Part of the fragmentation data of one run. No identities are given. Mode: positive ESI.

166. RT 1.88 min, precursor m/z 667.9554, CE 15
big peaks (above 50% of base peak): 622.273, 593.786, 593.282, 537.224, 521.836, 394.342, 312.257, 277.166, 188.029, 140.071, 136.084
mid-size peaks (15-50%): 667.960, 663.719, 639.129, 634.315, 587.646, 580.717, 543.248, 492.767, 485.438, 463.097, 408.402, 320.932, 243.106, 230.005, 227.065, 190.010, 84.043

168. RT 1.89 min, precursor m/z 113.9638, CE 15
big peaks (above 50% of base peak): 89.038, 79.260, 59.930
mid-size peaks (15-50%): 81.745, 81.644

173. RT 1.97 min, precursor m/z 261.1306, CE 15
big peaks (above 50% of base peak): 261.131
small peaks (below 15%): 256.722, 238.085, 203.863, 198.982, 178.851, 174.860, 159.011, 151.926, 127.995, 127.991, 109.982, 84.043, 71.929

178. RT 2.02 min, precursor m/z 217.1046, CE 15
big peaks (above 50% of base peak): 217.106
small peaks (below 15%): 211.027, 205.865, 184.098, 173.872, 172.073, 162.076, 161.051, 154.062, 153.906, 147.080, 143.076, 139.009, 138.963, 137.013, 136.933, 133.089, 133.009, 128.061, 121.035, 118.922, 91.052, 90.054, 90.040

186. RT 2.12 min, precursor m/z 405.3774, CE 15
big peaks (above 50% of base peak): 366.009, 354.158, 350.211, 346.935, 322.121, 318.849, 290.927, 288.901, 259.009, 259.001, 243.109, 238.978, 233.109, 231.046, 227.121, 217.103, 214.014, 212.011, 187.088, 187.011, 185.091, 181.080, 174.951, 166.979, 148.003, 125.108, 121.060, 112.904

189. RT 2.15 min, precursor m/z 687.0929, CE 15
big peaks (above 50% of base peak): 687.097
mid-size peaks (15-50%): 683.693, 670.007, 664.587, 663.238, 657.100, 656.795, 650.322, 650.088, 646.662, 638.369, 632.820, 621.834, 618.828, 611.055, 592.059, 558.286, 517.021, 387.859, 302.098, 295.141, 197.092, 187.083, 185.165, 167.092, 130.049, 129.102, 86.095

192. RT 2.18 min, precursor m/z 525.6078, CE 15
big peaks (above 50% of base peak): 516.268, 447.698, 445.204, 437.175, 429.265, 374.113, 245.085, 226.123, 214.936, 159.077, 130.064, 129.102
mid-size peaks (15-50%): 516.444, 507.766, 507.266, 498.228, 457.255, 434.736, 410.166, 396.165, 374.223, 365.104, 344.998, 304.024, 298.701, 140.146, 86.097, 84.083

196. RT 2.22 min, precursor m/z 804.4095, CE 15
big peaks (above 50% of base peak): 804.407
small peaks (below 15%): 800.416, 793.013, 786.072, 779.889, 779.646, 779.383, 777.343, 775.139, 770.409, 756.921, 751.863, 747.380, 729.630, 727.375, 727.062, 718.886, 662.798, 630.335, 622.348, 578.287, 488.281, 478.516, 403.191, 201.086, 185.162, 170.060, 84.082

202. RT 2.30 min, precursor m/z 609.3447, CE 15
big peaks (above 50% of base peak): 590.757, 583.817, 554.321, 544.273, 500.572, 466.684, 298.686, 243.113, 227.195, 227.122, 185.169, 165.054, 120.083, 110.072, 84.083, 84.079
mid-size peaks (15-50%): 590.310, 473.707, 469.269, 468.262, 464.901, 383.729, 378.433, 375.169, 223.078, 195.230, 136.074, 130.080

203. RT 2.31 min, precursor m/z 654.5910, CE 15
big peaks (above 50% of base peak): 611.631, 607.255, 332.078, 303.184, 301.138, 93.044, 84.080
mid-size peaks (15-50%): 612.338, 601.324, 601.013, 599.361, 587.312, 579.107, 560.310, 554.353, 549.157, 519.580, 515.295, 514.253, 346.094, 330.001, 308.170, 227.942, 226.116, 205.095, 139.087, 119.053, 101.072

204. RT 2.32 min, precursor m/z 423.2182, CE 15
big peaks (above 50% of base peak): 423.219, 285.028, 241.083, 120.082
mid-size peaks (15-50%): 389.087, 386.080, 381.162, 360.701, 337.658, 322.044, 321.092, 320.059, 313.045, 300.113, 292.006, 289.068, 281.142, 235.125, 232.092, 207.024, 197.974, 184.108, 162.986, 129.100, 128.965, 121.086, 113.108, 84.080

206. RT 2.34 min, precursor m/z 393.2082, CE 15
big peaks (above 50% of base peak): 393.208

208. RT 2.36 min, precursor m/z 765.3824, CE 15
big peaks (above 50% of base peak): 765.372, 607.888, 86.096
mid-size peaks (15-50%): 761.132, 758.585, 751.399, 733.926, 715.333, 700.846, 700.616, 700.345, 692.674, 683.335, 675.860, 657.346, 655.986, 649.586, 625.979, 614.068, 606.263, 565.772, 546.825, 393.457, 380.159, 297.316, 226.118, 102.057, 84.047

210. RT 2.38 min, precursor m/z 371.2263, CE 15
big peaks (above 50% of base peak): 183.840
small peaks (below 15%): 369.131, 353.034, 334.003, 296.062, 266.060, 237.096, 235.020, 230.874, 229.869, 212.870, 212.163, 210.025, 204.835, 201.139, 186.020, 180.917, 171.930, 167.989, 166.977, 152.999, 148.000, 110.069, 107.965, 99.007, 90.062, 89.062, 84.963

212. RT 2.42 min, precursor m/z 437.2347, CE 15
big peaks (above 50% of base peak): 437.235

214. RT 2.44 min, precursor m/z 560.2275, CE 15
big peaks (above 50% of base peak): 556.565, 551.721, 550.252, 525.920, 518.601, 506.213, 498.773, 488.698, 467.729, 462.651, 451.401, 443.174, 437.233, 436.206, 432.255, 406.243, 395.224, 371.195, 338.197, 314.743, 195.090, 156.120, 140.147, 84.082
mid-size peaks (15-50%): 498.801, 207.127, 159.094, 125.999

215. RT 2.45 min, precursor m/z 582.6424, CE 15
big peaks (above 50% of base peak): 580.703, 577.642, 576.502, 561.490, 560.697, 560.685, 558.279, 541.020, 498.729, 357.224, 115.085, 110.072, 86.096
mid-size peaks (15-50%): 582.647, 579.908, 577.106, 576.693, 574.515, 566.484, 564.280, 550.281, 550.030, 522.109, 522.048, 497.594, 400.934, 369.197, 70.064

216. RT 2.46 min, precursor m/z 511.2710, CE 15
big peaks (above 50% of base peak): 511.270
small peaks (below 15%): 503.860, 479.055, 449.161, 443.832, 438.850, 428.166, 425.738, 416.886, 414.723, 400.093, 391.073, 353.097, 350.973, 337.146, 325.184, 309.098, 307.299, 305.777, 260.710, 254.081, 245.092, 147.998, 126.053, 101.073, 93.044, 92.057, 80.050

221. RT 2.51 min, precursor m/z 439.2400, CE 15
big peaks (above 50% of base peak): 439.240
mid-size peaks (15-50%): 410.711, 308.899, 306.115, 252.950, 175.987
small peaks (below 15%): 422.998, 416.984, 381.793, 377.727, 344.882, 339.751, 334.083, 331.859, 316.916, 288.831, 264.801, 264.218, 217.098, 207.071, 202.988, 201.110, 194.092, 138.982, 136.076, 133.983, 130.019, 69.056

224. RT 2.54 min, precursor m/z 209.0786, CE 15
big peaks (above 50% of base peak): 197.871, 161.102, 149.907, 107.050, 67.957
mid-size peaks (15-50%): 206.976, 187.943, 181.092, 176.107, 167.916, 153.065, 150.916, 150.126, 149.912, 132.904, 125.034, 122.949, 120.930, 120.057, 120.028, 113.897, 112.922, 105.971, 100.941, 93.924, 88.900, 72.887, 59.991

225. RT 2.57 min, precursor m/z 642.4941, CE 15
big peaks (above 50% of base peak): 616.566, 581.285, 540.761, 530.881, 520.269, 439.127, 253.040, 231.057, 209.075
mid-size peaks (15-50%): 610.282, 604.170, 582.613, 568.100, 556.264, 542.229, 526.230, 478.429, 449.161, 437.991, 433.112, 429.709, 412.160, 386.246, 378.868, 367.888, 288.205, 247.026, 151.086

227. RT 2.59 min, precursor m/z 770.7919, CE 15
big peaks (above 50% of base peak): 723.081, 718.326, 681.755, 664.656, 548.788, 534.177, 497.687, 303.116, 255.062, 235.115, 185.056, 72.082
mid-size peaks (15-50%): 748.351, 742.817, 717.514, 684.494, 610.273, 526.054, 456.687, 328.149, 235.124, 218.968, 214.054, 167.083, 138.058, 110.070, 103.056, 89.046

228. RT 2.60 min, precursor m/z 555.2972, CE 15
big peaks (above 50% of base peak): 555.297
small peaks (below 15%): 535.812, 532.055, 529.271, 517.968, 517.629, 496.073, 473.528, 425.281, 412.374, 408.197, 403.206, 403.168, 377.112, 363.426, 361.178, 319.915, 289.009, 274.086, 263.888, 261.121, 255.937, 251.099, 239.108, 231.094, 174.025, 163.087, 159.088

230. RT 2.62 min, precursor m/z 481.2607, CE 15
big peaks (above 50% of base peak): 481.261

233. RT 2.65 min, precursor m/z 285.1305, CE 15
big peaks (above 50% of base peak): 209.872
mid-size peaks (15-50%): 285.131, 271.119, 227.885, 212.873, 210.872, 204.854, 200.006, 174.851, 152.177, 141.072, 132.905
small peaks (below 15%): 277.833, 231.868, 230.880, 208.865, 205.859, 204.892, 202.994, 156.891, 154.075, 147.899, 138.986, 128.964, 126.027, 125.976, 109.015, 70.958

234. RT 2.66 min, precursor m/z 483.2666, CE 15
big peaks (above 50% of base peak): 483.272, 483.261, 438.822, 370.316, 324.771, 289.884, 276.798, 140.074
mid-size peaks (15-50%): 481.248, 467.048, 445.260, 429.674, 405.158, 385.805, 366.135, 350.211, 338.998, 331.137, 324.766, 310.826, 306.757, 299.218, 280.881, 264.950, 201.084, 131.082, 99.058, 98.976

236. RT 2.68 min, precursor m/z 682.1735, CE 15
big peaks (above 50% of base peak): 668.100, 658.306, 632.913, 630.574, 612.914, 599.995, 582.071, 562.823, 544.804, 531.094, 525.060, 503.075, 496.559, 428.984, 421.206, 388.037, 351.662, 349.069, 344.099, 326.669, 312.314, 307.741, 299.345, 299.002, 295.146, 220.998, 204.068, 194.110

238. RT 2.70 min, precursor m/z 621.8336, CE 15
big peaks (above 50% of base peak): 621.839, 582.204
mid-size peaks (15-50%): 585.217, 546.684
small peaks (below 15%): 619.683, 606.225, 585.726, 585.717, 585.632, 583.204, 582.703, 568.659, 544.320, 528.613, 506.753, 500.676, 479.670, 478.906, 466.162, 443.872, 443.159, 399.137, 381.857, 380.111, 323.116, 321.106, 286.186, 136.075

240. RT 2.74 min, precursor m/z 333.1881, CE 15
big peaks (above 50% of base peak): 333.190
mid-size peaks (15-50%): 251.841, 177.059, 168.081
small peaks (below 15%): 294.003, 275.973, 273.694, 263.063, 252.844, 251.852, 235.833, 234.827, 229.128, 228.154, 211.096, 199.135, 199.123, 190.995, 190.893, 186.113, 182.079, 175.991, 168.927, 167.915, 134.097, 132.905, 91.054, 85.947

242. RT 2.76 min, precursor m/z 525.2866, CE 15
big peaks (above 50% of base peak): 525.287

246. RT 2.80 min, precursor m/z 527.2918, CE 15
big peaks (above 50% of base peak): 527.294
mid-size peaks (15-50%): 491.597
small peaks (below 15%): 507.207, 494.025, 492.139, 483.144, 412.770, 410.710, 406.870, 398.798, 397.687, 381.127, 380.743, 380.265, 360.797, 350.915, 322.858, 322.053, 269.879, 253.163, 248.037, 243.261, 230.859, 217.109, 204.932, 189.081, 111.073, 86.996

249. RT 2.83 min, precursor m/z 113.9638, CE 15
big peaks (above 50% of base peak): 103.460, 59.950

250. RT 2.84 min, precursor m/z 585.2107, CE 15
big peaks (above 50% of base peak): 585.206, 549.701, 500.174, 487.506, 340.409, 322.136, 136.076
mid-size peaks (15-50%): 568.298, 551.127, 473.550, 467.041, 464.983, 440.743, 427.176, 413.261, 406.699, 402.667, 398.304, 393.124, 343.238, 332.033, 331.111, 299.835, 296.157, 249.074, 220.102, 214.944, 119.050

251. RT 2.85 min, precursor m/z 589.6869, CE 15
big peaks (above 50% of base peak): 545.674, 479.136, 437.304, 429.011, 422.118, 337.066, 329.156, 326.047, 324.047, 318.873, 315.715, 162.094, 154.032, 136.077
mid-size peaks (15-50%): 514.651, 427.854, 414.114, 364.032, 359.126, 322.273, 315.793, 309.044, 253.100, 224.180, 156.119, 120.081, 101.071, 68.049

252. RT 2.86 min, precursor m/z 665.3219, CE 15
big peaks (above 50% of base peak): 637.272, 630.320, 622.506, 616.619, 609.827, 588.146, 587.619, 576.762, 512.098, 472.747, 450.341, 344.757, 307.843, 222.090
mid-size peaks (15-50%): 633.831, 610.765, 561.747, 488.202, 461.941, 425.339, 418.096, 347.977, 344.111, 336.783, 297.143, 293.355, 281.688, 280.179

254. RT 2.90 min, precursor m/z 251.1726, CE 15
big peaks (above 50% of base peak): 251.171, 149.909, 132.903, 71.930
mid-size peaks (15-50%): 237.799, 208.943, 202.941, 192.856, 170.082, 169.906, 167.917, 154.027, 151.894, 145.176, 137.961, 134.921, 134.901, 133.909, 131.991, 130.120, 109.892, 106.968, 106.069, 93.889, 76.009, 70.070, 63.925, 53.005

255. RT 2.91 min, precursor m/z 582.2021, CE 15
big peaks (above 50% of base peak): 582.207, 576.900, 573.706, 562.306, 529.169, 528.650, 522.249, 486.245, 448.255, 444.157, 439.784, 438.656, 423.088, 399.896, 399.143, 395.158, 381.899, 367.121, 339.094, 335.110, 330.161, 317.860, 298.025, 271.860, 269.835, 218.077, 155.083, 136.076

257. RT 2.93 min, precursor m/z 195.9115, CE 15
big peaks (above 50% of base peak): 120.954, 113.966, 72.936
mid-size peaks (15-50%): 167.076, 138.964, 96.961, 90.074, 72.043

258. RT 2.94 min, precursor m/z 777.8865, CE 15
big peaks (above 50% of base peak): 777.894, 764.270, 681.682, 517.035, 500.895
mid-size peaks (15-50%): 759.378, 729.806, 702.400, 682.015, 674.421, 649.336, 626.296, 599.191, 595.139, 559.222, 537.109, 528.757, 523.905, 514.903, 506.370, 463.157, 458.922, 453.217, 418.175, 410.200, 355.202, 221.129, 141.066

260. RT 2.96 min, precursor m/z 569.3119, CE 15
big peaks (above 50% of base peak): 569.312

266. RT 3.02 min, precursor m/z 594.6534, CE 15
big peaks (above 50% of base peak): 594.657, 561.971, 561.637, 130.068, 129.103, 110.076, 84.081, 82.062
mid-size peaks (15-50%): 563.032, 561.317, 371.226, 357.264, 346.681, 320.842, 305.129, 300.134, 261.898, 237.137, 235.008, 219.227, 207.189, 191.953, 187.144, 169.098, 166.063, 159.089, 132.082, 110.071

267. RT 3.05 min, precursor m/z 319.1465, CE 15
big peaks (above 50% of base peak): 281.116, 261.109, 249.089, 244.105, 234.054, 216.857, 212.120, 212.115, 165.032, 163.013, 133.076, 132.904, 126.951
mid-size peaks (15-50%): 281.048, 237.839, 219.985, 216.834, 192.010, 176.039, 167.918, 162.987, 154.981, 148.142, 141.092, 116.928, 104.861

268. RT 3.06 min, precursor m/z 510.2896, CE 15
big peaks (above 50% of base peak): 488.671, 432.263, 425.277, 419.219, 151.112
mid-size peaks (15-50%): 510.293, 453.907, 429.770, 421.898, 404.084, 343.321, 330.015, 306.092, 295.775, 284.125, 279.816, 268.122, 232.021, 227.187, 201.123, 199.076, 199.024, 169.099, 98.985, 85.036, 84.085, 84.043, 70.064

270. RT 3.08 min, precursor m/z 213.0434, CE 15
big peaks (above 50% of base peak): 198.897, 175.920, 170.996, 167.058, 134.921, 134.099, 123.994, 113.962, 101.938, 96.959, 89.961
mid-size peaks (15-50%): 148.973, 96.979, 72.936

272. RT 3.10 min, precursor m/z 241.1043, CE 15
big peaks (above 50% of base peak): 241.108, 233.823, 229.140, 222.788, 214.121, 212.764, 191.903, 181.017, 163.007, 158.913, 158.026, 157.910, 151.123, 142.174, 141.088, 124.147, 121.892, 116.908, 114.893, 111.865, 100.858
mid-size peaks (15-50%): 239.002, 200.027, 151.925, 141.068, 133.907, 104.847, 52.082

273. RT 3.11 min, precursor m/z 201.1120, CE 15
big peaks (above 50% of base peak): 116.952, 102.089
mid-size peaks (15-50%): 145.911, 140.963, 140.837, 131.164, 130.998, 129.905, 124.893, 116.958, 103.055, 81.035, 72.939

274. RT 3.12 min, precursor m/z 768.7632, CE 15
big peaks (above 50% of base peak): 720.322, 129.104
mid-size peaks (15-50%): 754.249, 721.321, 679.069, 673.742, 671.548, 608.788, 584.754, 540.020, 515.214, 510.430, 500.198, 493.332, 477.154, 470.430, 467.930, 371.886, 336.166, 314.136, 301.115, 268.304, 243.143, 220.059, 157.134, 129.101, 119.050, 110.072

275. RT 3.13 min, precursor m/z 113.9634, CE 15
big peaks (above 50% of base peak): 105.720
mid-size peaks (15-50%): 61.546

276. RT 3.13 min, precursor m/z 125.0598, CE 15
big peaks (above 50% of base peak): 76.886

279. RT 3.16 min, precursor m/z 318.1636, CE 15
big peaks (above 50% of base peak): 215.036, 163.050, 136.931, 122.906, 120.032
mid-size peaks (15-50%): 293.069, 278.310, 261.833, 257.982, 255.089, 232.830, 232.807, 227.879, 219.826, 218.848, 210.862, 208.136, 206.166, 197.891, 175.056, 162.023, 145.096, 140.918, 134.910, 124.899, 104.063, 96.082, 73.945

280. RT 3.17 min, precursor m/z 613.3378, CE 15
big peaks (above 50% of base peak): 613.338

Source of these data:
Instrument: Waters SYNAPT G2-S
